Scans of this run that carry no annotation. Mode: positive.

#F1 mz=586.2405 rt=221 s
343.166  999
344.170  169
225.137  47
465.222  47
211.123  44

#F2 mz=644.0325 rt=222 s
641.279  999
416.892  799
205.103  782
442.139  666
180.104  632
500.254  583
116.034  566
212.139  566
505.807  566
443.966  549
364.676  533
480.819  533
311.096  516
562.416  516
234.986  500
268.146  483
375.064  483
544.749  483
572.612  483
596.859  483
544.286  466
579.301  466

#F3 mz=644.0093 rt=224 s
644.014  999
641.011  108
253.197  105
330.157  103
180.103  101
299.140  84
430.147  81
136.072  79
640.287  79
311.929  74
593.286  74
476.036  72
536.170  72
417.234  69
458.180  69
602.006  69
182.999  67
212.084  67
345.105  67
513.033  67
617.978  67
288.991  65

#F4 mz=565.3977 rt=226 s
565.397  999
563.355  155
386.154  106
546.389  104
563.285  104
410.187  102
440.104  97
445.228  88
505.705  83
121.101  79
499.015  76
213.167  74
419.210  72
476.097  72
508.948  72
190.125  69
458.241  69
264.141  67
297.096  67
429.222  67
468.675  67
116.074  65

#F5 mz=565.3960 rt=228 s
565.394  999
263.771  180
373.685  175
563.353  170
180.099  145
429.231  135
393.219  121
171.113  116
562.342  113
361.188  100
484.749  94
423.832  92
445.200  92
519.352  92
353.247  89
513.817  86
465.253  83
124.078  81
342.114  81
419.110  81
466.109  81
478.524  81

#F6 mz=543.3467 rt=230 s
445.380  999
446.379  342
427.363  172
428.369  117
463.375  89
419.214  72
445.307  59
541.290  54
471.728  46
357.965  42

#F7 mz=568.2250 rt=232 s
545.213  999
411.217  630
429.234  445
527.195  429
447.240  293
546.217  284
430.238  240
393.207  206
491.188  165
509.182  140
547.201  117
393.159  112
563.234  106
281.227  104
412.223  102
180.104  100
448.261  100
355.255  91
131.087  87
349.155  83
403.055  83
303.174  81

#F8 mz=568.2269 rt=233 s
545.210  999
411.221  743
546.210  462
527.194  307
447.242  268
429.236  264
393.210  260
509.187  219
355.263  195
412.218  183
430.241  161
564.230  144
491.180  118
528.197  118
394.212  109
468.357  109
543.203  109
355.199  105
465.253  103
545.123  97
373.289  95
302.150  94

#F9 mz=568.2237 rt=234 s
545.210  999
411.221  572
429.235  400
546.210  392
527.200  310
393.210  280
447.240  232
509.181  107
563.209  83
547.215  78
355.260  77
430.238  76
448.251  75
412.209  70
274.113  69
528.179  69
566.392  64
256.063  62
237.973  59
394.216  57
491.178  54
355.208  53

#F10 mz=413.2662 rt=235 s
355.278  999
147.122  849
411.272  600
124.078  566
134.104  566
149.103  549
215.094  549
122.021  516
341.137  483
238.093  466
411.404  466
291.131  450
315.145  433
365.102  400
209.079  383
129.055  366
195.138  366
228.998  366
360.886  366
150.093  350
180.104  350
229.134  350

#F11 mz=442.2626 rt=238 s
442.263  999
85.026  159
352.083  120
145.096  118
377.686  112
375.259  106
175.115  97
319.190  94
301.068  91
119.087  85
395.467  85
125.095  79
304.146  79
138.056  76
425.152  76
200.150  73
415.165  73
422.653  73
126.090  71
161.135  71
401.664  71
185.979  68

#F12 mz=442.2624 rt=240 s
442.263  999
411.484  202
97.995  129
260.911  126
105.069  119
162.124  119
131.085  116
281.158  99
320.110  99
431.970  99
85.027  96
399.784  96
365.163  93
380.131  93
420.421  93
339.298  89
175.102  86
199.145  86
283.104  86
390.241  86
115.027  83
254.919  83

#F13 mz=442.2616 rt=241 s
442.259  999
144.101  160
363.141  151
117.072  113
416.999  110
171.121  102
244.178  102
85.027  99
141.069  93
317.150  93
415.263  90
440.219  87
137.061  81
308.978  81
303.189  78
319.195  78
351.078  78
431.227  78
207.083  75
415.092  75
440.261  75
133.105  73

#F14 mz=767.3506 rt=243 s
180.102  999
303.169  996
477.186  768
767.351  651
519.196  599
479.200  495
356.137  490
644.281  413
301.154  388
344.171  299
642.268  277
357.137  270
343.163  269
181.105  211
520.202  211
765.331  209
345.183  183
354.120  153
302.156  144
643.261  139
480.210  136
645.283  129

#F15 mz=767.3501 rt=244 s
180.102  999
356.136  623
767.351  577
477.190  489
303.173  478
519.202  339
479.204  337
520.203  263
644.279  261
301.155  237
642.263  205
478.190  171
765.331  163
354.120  132
480.205  130
643.268  124
357.139  99
181.106  93
385.173  85
343.166  82
344.170  82
304.177  75

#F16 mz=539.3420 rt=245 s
484.307  999
502.322  600
337.251  573
520.326  500
319.248  329
503.318  264
485.306  261
148.063  240
211.147  179
209.132  177
355.264  177
173.137  155
213.164  148
102.064  145
536.320  145
241.159  143
338.253  143
521.312  140
320.246  131
243.171  128
230.100  126
237.161  119

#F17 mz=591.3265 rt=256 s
343.166  999
301.155  486
344.170  280
589.299  248
180.102  242
464.218  172
303.172  103
466.226  101
529.236  96
299.140  89
465.227  82
164.069  79
509.192  79
212.133  76
225.142  73
411.214  73
393.213  61
269.131  60
365.300  60
381.304  56
283.151  54
589.214  54

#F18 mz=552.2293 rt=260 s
529.214  999
413.237  515
511.204  400
530.221  320
493.191  314
395.227  304
431.252  290
414.239  169
531.216  165
512.209  134
396.225  119
527.202  119
432.255  92
147.120  69
494.188  63
449.255  62
251.095  61
337.172  59
349.063  55
552.234  54
175.148  45
411.217  45

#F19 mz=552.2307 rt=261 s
529.216  999
413.238  614
511.202  358
493.193  319
530.214  290
431.246  290
395.224  227
414.242  137
552.229  88
512.214  86
531.208  85
494.195  79
449.263  73
251.099  61
547.229  58
513.205  56
396.233  50
269.104  44
161.131  43

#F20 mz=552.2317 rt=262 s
529.215  999
413.236  487
511.205  326
493.192  277
530.219  255
395.227  242
512.204  136
431.251  118
414.237  116
531.211  103
494.195  93
552.230  74
449.258  70
547.226  68
201.164  59
251.098  54
415.245  51
396.229  51
513.207  42

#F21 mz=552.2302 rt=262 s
529.214  999
413.234  519
530.217  269
511.202  264
395.227  257
431.248  226
493.194  179
414.240  94
512.208  89
494.193  77
531.215  77
547.225  74
432.251  67
396.230  56
450.250  40

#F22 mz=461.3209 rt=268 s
461.328  999
162.111  155
429.302  124
239.185  109
173.137  91
193.150  85
271.256  83
139.052  80
245.187  78
165.076  67
295.181  65
186.141  62
244.128  62
79.052  60
443.318  60
226.117  57
137.078  54
409.236  52
413.036  52
175.143  49
136.076  47
193.097  47

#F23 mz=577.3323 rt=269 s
577.328  999
551.193  158
357.279  132
140.070  106
290.006  98
413.224  95
489.100  95
552.227  92
283.161  89
477.220  89
252.150  86
533.191  83
316.982  80
331.979  80
384.308  80
458.155  80
535.163  80
537.649  80
330.676  77
364.193  77
445.194  77
563.767  77

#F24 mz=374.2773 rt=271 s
355.264  999
356.266  293
374.277  97
239.180  95
245.154  75
254.203  73
213.164  71
145.101  64
199.148  60
337.252  56
159.117  51
227.180  44
185.133  41

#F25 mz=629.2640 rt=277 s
629.265  999
347.135  343
363.127  203
365.135  191
345.111  164
627.245  155
222.047  152
180.102  149
506.194  147
204.039  115
348.141  106
377.138  101
301.154  100
504.198  96
327.102  93
254.064  91
509.217  89
401.135  86
168.036  74
303.174  73
221.157  71
224.059  71

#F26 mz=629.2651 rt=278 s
629.263  999
365.138  292
347.132  290
627.251  230
363.122  165
345.114  146
329.119  95
240.057  92
204.031  81
224.061  72
552.995  72
504.187  71
297.122  68
375.123  66
327.045  63
357.113  63
570.231  62
255.110  59
348.145  59
374.148  59
508.226  59
254.068  56

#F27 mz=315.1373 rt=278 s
180.103  999
240.054  262
301.159  176
258.055  135
180.046  111
178.053  89
125.087  84
166.091  80
162.086  77
196.063  77
204.031  77
149.051  74
182.097  74
121.086  72
99.929  70
224.057  63
303.180  63
165.796  60
303.161  60
167.082  58
138.062  55
237.149  55

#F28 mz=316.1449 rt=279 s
180.102  999
240.055  329
303.169  217
222.045  210
258.067  157
124.074  119
181.111  117
196.067  92
304.177  92
138.090  80
149.061  80
301.159  74
166.085  69
206.047  62
134.095  52
204.036  52
178.058  45
294.153  42
182.116  40
303.074  40

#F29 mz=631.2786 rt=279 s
631.279  999
365.135  482
347.126  439
629.264  351
303.168  265
345.146  220
359.124  189
508.216  175
329.118  171
401.135  151
240.055  146
510.225  142
204.035  140
254.064  137
363.119  122
272.083  113
509.213  103
222.045  94
509.179  92
181.107  90
595.286  85
236.058  81

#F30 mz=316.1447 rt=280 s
180.102  999
240.056  215
181.102  206
258.065  172
304.172  160
303.170  135
124.074  123
178.058  113
149.062  105
166.087  84
204.038  82
206.049  66
258.024  58
242.066  57
254.079  51
196.068  50
218.068  49
121.084  46
222.050  46
246.159  44
272.083  41

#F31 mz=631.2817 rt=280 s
631.279  999
347.129  459
365.134  401
329.115  230
240.056  173
401.134  164
629.256  158
180.102  139
303.166  118
377.140  117
345.157  114
348.130  102
359.134  96
508.202  91
509.214  83
512.192  83
507.204  72
74.980  68
231.984  66
506.197  65
400.146  63
510.170  60

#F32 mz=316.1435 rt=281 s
180.102  999
303.169  302
240.055  256
222.043  248
181.106  199
120.080  191
258.065  161
124.076  154
180.075  83
224.060  80
304.173  78
196.051  77
149.059  67
242.074  67
110.062  65
160.047  63
168.102  57
303.097  54
179.051  51
240.020  51
235.066  50
273.060  47

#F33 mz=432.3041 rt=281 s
136.061  999
381.318  249
171.120  106
137.062  96
193.166  61
279.221  61
302.167  61
307.160  60
395.973  55
430.305  55
385.170  51
399.354  50
353.207  48
149.136  46
210.887  46
303.907  46
101.060  43
140.051  43
83.049  41
90.037  41
207.116  41

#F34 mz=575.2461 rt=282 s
511.207  999
413.236  712
493.191  470
190.952  362
154.934  333
172.941  274
395.224  242
161.131  218
121.104  158
494.199  156
147.115  140
512.203  137
431.234  126
195.959  118
213.965  113
511.145  110
275.902  105
228.908  102
432.261  102
573.321  97
404.053  94
387.226  91

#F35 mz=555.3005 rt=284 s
85.026  999
553.293  806
130.084  490
183.063  309
124.022  296
144.103  296
351.166  264
147.110  258
333.202  258
259.097  251
108.054  238
164.919  238
130.047  226
246.112  226
133.098  219
380.256  219
496.310  219
356.129  213
529.206  206
164.099  200
203.129  200
541.396  200

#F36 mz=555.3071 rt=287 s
555.310  999
85.026  226
553.292  214
333.206  127
144.105  107
511.199  80
130.082  77
274.115  74
131.082  64
122.025  59
164.920  54
213.971  53
161.131  47
275.200  47
410.227  47
484.704  47
118.035  46
225.120  43
249.182  42
520.380  42
123.159  40
134.107  40

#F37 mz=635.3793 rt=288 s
635.376  999
459.343  488
345.145  244
460.350  181
232.976  138
113.961  136
309.124  108
505.378  103
571.241  103
229.941  88
606.170  88
356.259  86
401.115  86
477.351  83
357.271  81
623.858  78
256.984  75
472.696  75
160.006  73
452.693  73
599.387  70
388.833  68

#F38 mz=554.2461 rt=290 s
85.027  999
180.105  888
333.208  825
144.101  793
513.217  745
410.022  714
83.049  650
130.085  650
515.597  650
105.073  634
250.165  603
243.144  571
274.114  571
552.220  571
101.063  539
389.156  539
509.323  523
84.046  507
85.008  507
111.104  507
433.217  507
123.120  492

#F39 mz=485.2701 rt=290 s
162.112  999
485.269  413
163.117  168
426.195  129
483.246  88
209.143  86
99.984  77
260.182  67
240.087  65
324.147  62
471.310  60
387.657  58
254.064  56
300.063  56
343.181  56
400.991  54
121.071  52
164.117  52
197.146  52
211.120  51
402.119  51
155.161  49

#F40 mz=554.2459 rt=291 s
144.106  999
333.205  983
552.334  491
85.028  466
274.107  458
145.104  400
345.720  366
513.228  366
532.166  341
413.275  333
333.175  325
130.086  316
511.214  316
144.079  308
153.092  308
415.255  300
84.081  291
164.036  291
201.162  291
375.360  291
455.257  291
226.967  275

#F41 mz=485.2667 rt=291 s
162.113  999
485.270  233
427.191  79
426.191  70
103.040  66
163.116  51
133.107  45

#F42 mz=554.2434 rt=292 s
520.333  999
189.168  986
182.083  843
130.084  726
552.335  688
166.083  584
502.297  571
513.208  571
275.116  558
183.086  545
132.018  532
85.026  519
503.337  519
142.942  506
407.205  506
333.205  480
321.262  454
520.366  454
536.274  454
517.326  441
526.906  428
125.082  415

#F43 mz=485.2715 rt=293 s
162.113  999
485.265  267
426.189  107
163.118  72

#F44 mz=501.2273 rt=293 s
142.939  999
160.947  110
499.240  106
144.936  91
429.000  83
153.092  81
458.490  81
181.024  74
257.228  74
343.211  74
303.172  71
275.115  69
464.032  66
142.911  64
260.082  61
297.147  61
373.821  61
467.149  61
501.221  61
132.044  59
263.087  59
303.051  59

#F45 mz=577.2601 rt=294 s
513.221  999
433.267  424
514.223  245
531.229  240
415.254  214
495.212  204
397.246  124
451.277  121
414.240  120
511.210  113
496.224  112
416.255  96
251.093  80
136.921  75
172.940  75
398.250  75
287.136  70
515.219  69
536.227  67
515.247  65
494.716  62
549.250  58

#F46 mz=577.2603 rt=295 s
513.218  999
514.219  444
415.250  441
495.209  422
531.231  401
433.263  294
172.945  225
515.227  180
398.242  153
397.231  144
532.228  136
416.260  124
511.206  106
190.956  102
451.277  99
493.191  99
529.215  81
536.203  77
554.251  77
533.230  72
163.147  67
549.249  67

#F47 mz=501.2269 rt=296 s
142.939  999
501.220  173
140.067  98
313.283  85
336.004  81
163.107  79
342.198  69
354.880  69
436.250  69
278.092  63
439.296  63
445.837  63
85.025  60
454.196  58
259.100  56
181.030  54
218.944  54
331.022  54
362.276  54
159.104  50
294.889  50
460.782  50

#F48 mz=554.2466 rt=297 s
130.086  999
120.080  885
324.283  785
333.207  771
144.101  757
147.118  742
85.025  728
513.209  728
161.099  714
189.129  599
357.279  557
321.117  514
520.344  514
337.257  485
453.344  471
502.339  471
336.696  457
384.929  457
503.343  457
395.225  442
201.162  428
229.050  428

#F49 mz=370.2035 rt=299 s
370.206  999
85.026  315
368.280  235
339.003  215
132.011  204
360.197  204
368.201  193
83.084  168
324.200  146
149.137  138
311.184  121
325.204  121
165.094  116
321.055  116
115.053  113
348.719  108
358.007  108
310.179  99
192.032  94
117.073  91
318.079  91
343.135  91

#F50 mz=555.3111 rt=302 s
555.312  999
85.029  125
333.206  108
140.069  105
553.299  105
513.217  91
552.337  74
147.117  63
319.244  54
122.030  51
133.105  50
236.991  50
505.481  49
203.187  46
356.662  45
227.155  44
184.986  41
236.855  41
249.160  41
466.042  41
185.810  40
224.942  40

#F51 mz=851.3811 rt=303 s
437.191  999
438.195  257
427.111  124
732.139  121
771.244  121
437.100  115
167.046  103
408.198  100
364.055  95
318.083  92
343.107  89
540.982  89
591.616  83
755.240  83
321.291  80
622.021  80
753.257  80
818.256  80
502.509  77
295.016  74
640.205  74
417.145  71

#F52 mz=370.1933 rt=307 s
132.010  999
324.211  967
247.937  870
310.185  752
122.026  719
368.282  559
116.070  526
368.190  526
138.989  451
248.213  440
357.869  419
107.073  376
268.918  376
334.287  376
136.060  365
266.923  354
331.227  354
123.026  333
264.930  333
112.030  322
287.948  322
129.069  312

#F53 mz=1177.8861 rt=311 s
357.279  999
785.594  307
358.283  260
786.596  138
375.289  107
787.601  44

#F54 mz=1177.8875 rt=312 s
357.279  999
785.594  299
358.281  269
786.595  138
375.291  96
787.598  43

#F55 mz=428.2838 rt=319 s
426.263  999
428.283  425
374.082  70
217.054  61
121.020  60
415.964  58
157.101  56
383.076  54
418.135  54
163.152  51
228.054  51
236.988  51
331.219  49
358.373  49
197.141  47
379.982  47
85.027  46
121.089  46
363.227  46
86.013  44
397.062  44
95.052  42

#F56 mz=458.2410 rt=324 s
458.236  999
399.063  131
407.693  118
285.240  112
131.864  106
455.388  106
357.130  100
280.134  87
119.086  84
201.165  81
206.969  81
332.808  81
452.350  81
245.100  78
330.093  78
330.224  78
339.924  78
403.242  78
279.019  75
456.404  75
151.043  72
309.024  72

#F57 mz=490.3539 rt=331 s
490.351  999
419.179  266
487.284  223
85.027  189
273.009  157
162.114  146
487.358  135
401.179  133
121.101  130
349.084  98
437.187  98
231.038  90
386.204  90
463.038  90
150.052  88
396.154  88
443.766  82
469.268  82
485.199  82
488.336  82
469.173  80
405.347  77

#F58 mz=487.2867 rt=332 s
162.111  999
85.025  259
401.144  166
487.287  163
458.164  148
107.085  122
272.849  111
359.441  111
391.473  111
421.167  111
435.181  111
81.069  107
267.956  107
211.039  104
355.018  104
369.148  104
479.234  104
161.127  100
177.166  100
106.070  96
171.930  96
191.023  96

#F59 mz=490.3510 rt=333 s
490.352  999
85.029  110
487.285  110
442.196  94
81.070  72
442.148  69
163.119  68
145.048  58
488.287  54
293.823  53
424.500  53
456.138  49
472.364  48
420.185  46
86.030  45
121.092  45
130.091  45
161.137  45
133.097  42
145.100  42
243.147  42
462.994  40

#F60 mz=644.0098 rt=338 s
557.286  999
539.272  719
644.007  691
558.278  389
540.274  375
154.932  352
598.312  325
172.943  319
616.317  308
136.923  161
599.308  155
213.970  147
190.954  144
208.967  130
521.253  130
136.909  128
232.973  122
616.285  117
594.304  111
201.161  103
148.086  97
215.959  97

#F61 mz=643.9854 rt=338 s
539.269  999
557.281  754
172.944  427
190.952  344
621.325  278
154.935  264
598.306  264
136.920  237
558.282  234
593.305  234
213.969  206
600.319  201
231.981  176
559.287  157
540.270  146
575.283  143
622.336  132
599.311  129
177.954  127
138.914  121
640.995  121
576.303  118

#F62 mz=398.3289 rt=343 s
85.028  999
396.298  698
204.978  244
131.973  210
337.210  204
352.337  199
242.181  193
356.990  193
303.172  176
158.028  170
186.125  170
207.918  170
165.007  153
127.041  148
194.911  148
181.165  142
310.077  142
377.004  136
134.023  130
352.235  130
369.193  130
221.212  125

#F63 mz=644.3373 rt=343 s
557.281  999
539.270  740
558.285  511
136.922  334
154.930  235
190.954  220
540.271  218
213.970  212
172.940  184
580.299  182
621.325  182
575.290  180
521.269  175
195.954  150
177.949  148
599.309  141
598.301  118
522.263  103
617.324  98
231.978  92
541.287  90
559.268  90

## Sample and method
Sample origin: Homo sapiens
MS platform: impact
Study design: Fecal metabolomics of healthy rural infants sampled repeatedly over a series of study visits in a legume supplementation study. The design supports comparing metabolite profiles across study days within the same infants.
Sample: method: C18 reverse phase, ESI positive, Maxis Impact HD; time: day 2; extract: ethanol-water (9:1); clinical group: healthy; material: feces
Title: Malawi Legume Study
